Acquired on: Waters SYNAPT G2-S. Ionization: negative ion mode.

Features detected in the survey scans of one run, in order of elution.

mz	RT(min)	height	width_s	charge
887.485	10.53	7.8e2	6	-
581.366	10.53	6.8e2	6	-
816.572	10.55	9.6e2	19	-
886.474	10.55	8.1e2	15	-
989.488	10.55	7.6e2	6	-
888.497	10.55	7.5e2	12	-
846.523	10.55	7.0e2	13	-
722.424	10.55	5.6e2	4	-
421.272	10.55	5.5e2	16	-
860.490	10.57	1.0e3	49	-
917.427	10.57	8.3e2	37	-
325.184	10.57	7.5e2	27	-
870.513	10.57	6.9e2	7	-
1009.470	10.58	7.9e2	33	-
864.553	10.58	7.5e2	37	-
885.474	10.58	6.5e2	10	-
954.551	10.60	1.4e3	6	-
816.443	10.60	9.3e2	10	-
904.517	10.60	7.9e2	9	-
774.418	10.60	7.9e2	69	-
852.466	10.60	7.7e2	12	-
733.547	10.60	6.0e2	10	-
635.340	10.60	5.1e2	10	-
818.535	10.60	5.1e2	7	-
688.382	10.60	5.0e2	12	-
620.356	10.60	5.0e2	6	-
489.260	10.62	9.3e2	5	-
874.541	10.62	7.4e2	7	-
925.529	10.62	6.5e2	20	-
650.366	10.65	1.3e3	86	-
984.482	10.65	1.1e3	19	-
780.570	10.65	1.0e3	9	-
760.402	10.65	8.7e2	62	-
868.496	10.65	8.6e2	10	-
919.440	10.65	8.5e2	46	-
788.537	10.65	7.9e2	17	-
906.508	10.65	7.2e2	7	-
896.527	10.65	7.1e2	13	-
844.547	10.65	6.9e2	9	-
787.472	10.65	5.6e2	8	-
